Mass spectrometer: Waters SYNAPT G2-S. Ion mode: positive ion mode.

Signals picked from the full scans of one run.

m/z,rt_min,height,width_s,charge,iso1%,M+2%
122.053,2.50,1.4e2,8,-,-,-
114.959,2.54,2.3e2,11,-,-,-
170.112,2.54,1.1e2,17,-,-,-
136.916,2.56,3.2e2,8,-,-,-
209.923,2.56,2.0e2,11,-,-,-
88.975,2.56,1.7e2,18,-,-,-
93.968,2.56,1.4e2,10,-,-,-
202.893,2.56,8.1e1,4,-,-,-
156.037,2.58,3.9e2,27,-,-,-
94.959,2.58,1.8e2,19,-,-,-
125.979,2.59,2.1e2,11,-,-,-
168.950,2.59,1.2e2,11,-,-,-
171.145,2.61,4.3e2,13,-,-,-
142.954,2.61,1.5e2,7,-,-,-
193.917,2.61,1.3e2,6,-,-,-
172.972,2.61,1.2e2,14,-,-,-
192.937,2.62,2.6e2,11,-,-,-
183.089,2.62,1.3e2,8,-,-,-
192.945,2.62,3.2e2,4,-,-,-
126.966,2.62,3.1e2,20,-,-,-
268.910,2.62,2.7e2,3,-,-,-
120.005,2.62,1.8e2,25,-,-,-
195.910,2.64,3.5e2,13,-,-,-
192.141,2.64,3.5e2,8,-,-,-
124.949,2.64,2.4e2,6,-,-,-
201.884,2.64,2.2e2,7,-,-,-
184.879,2.64,1.7e2,8,-,-,-
207.982,2.64,1.6e2,30,-,-,-
209.979,2.64,1.6e2,21,-,-,-
223.907,2.66,1.6e2,8,-,-,-
182.958,2.68,4.7e2,18,-,-,-
200.140,2.68,3.1e2,24,-,-,-
114.965,2.68,2.1e2,22,-,-,-
214.138,2.68,2.1e2,14,-,-,-
92.960,2.68,2.0e2,8,-,-,-
140.063,2.68,1.6e2,33,-,-,-
136.925,2.69,3.6e2,13,-,-,-
99.963,2.69,1.8e2,13,-,-,-
119.080,2.69,1.5e2,10,-,-,-
285.299,2.69,1.3e2,11,-,-,-
241.882,2.71,2.6e2,9,-,-,-
280.872,2.71,1.6e2,22,-,-,-
122.053,2.71,1.6e2,13,-,-,-
142.959,2.76,2.7e2,21,-,-,-
114.960,2.76,2.5e2,21,-,-,-
125.981,2.76,1.9e2,8,-,-,-
56.936,2.76,8.9e1,11,-,-,-
98.963,2.78,2.7e2,11,-,-,-
246.859,2.78,2.1e2,16,-,-,-
293.113,2.78,1.6e2,12,-,-,-
217.856,2.78,1.3e2,14,-,-,-
162.933,2.78,1.2e2,27,-,-,-
156.958,2.80,2.3e2,6,-,-,-
131.924,2.82,3.1e2,11,-,-,-
181.927,2.82,2.3e2,19,-,-,-
78.977,2.82,2.1e2,16,-,-,-
284.239,2.82,1.9e2,21,-,-,-
368.280,2.82,9.2e1,8,-,-,-
187.122,2.84,2.0e2,13,-,-,-
98.966,2.84,1.1e2,5,-,-,-
134.936,2.85,4.1e2,21,-,-,-
86.946,2.85,2.5e2,12,-,-,-
181.104,2.85,2.2e2,6,-,-,-
192.940,2.85,1.7e2,16,-,-,-
138.985,2.85,1.1e2,12,-,-,-
149.018,2.87,4.0e2,15,-,-,-
118.080,2.87,2.6e2,7,-,-,-
197.124,2.87,2.5e2,34,-,-,-
135.074,2.87,1.7e2,32,-,-,-
178.906,2.87,1.0e2,15,-,-,-
223.903,2.87,9.1e1,6,-,-,-
114.976,2.87,7.3e1,10,-,-,-
176.980,2.88,1.8e2,19,-,-,-
109.963,2.88,1.6e2,9,-,-,-
94.959,2.88,1.4e2,5,-,-,-
156.036,2.90,3.5e2,5,-,-,-
293.109,2.90,1.7e2,20,-,-,-
229.139,2.90,1.4e2,7,-,-,-
110.003,2.90,1.4e2,23,-,-,-
101.958,2.90,9.8e1,19,-,-,-
120.005,2.92,2.6e2,16,-,-,-
166.954,2.92,2.3e2,13,-,-,-
92.992,2.92,8.3e1,9,-,-,-
141.978,2.95,3.1e2,18,-,-,-
284.294,2.95,3.0e2,10,-,-,-
111.086,2.95,1.4e2,9,-,-,-
145.947,2.95,1.1e2,10,-,-,-
260.938,2.95,1.0e2,9,-,-,-
88.007,2.95,1.0e2,11,-,-,-
138.966,2.98,2.7e2,28,-,-,-
177.944,2.98,2.0e2,15,-,-,-
145.029,2.98,1.5e2,10,-,-,-
218.927,2.98,1.2e2,16,-,-,-
250.118,2.98,9.0e1,18,-,-,-
182.958,2.99,4.3e2,17,-,-,-
384.271,2.99,2.2e2,17,-,-,-
168.949,2.99,1.5e2,28,-,-,-
98.979,2.99,1.4e2,18,-,-,-
158.000,2.99,1.1e2,6,-,-,-
82.007,2.99,6.8e1,11,-,-,-
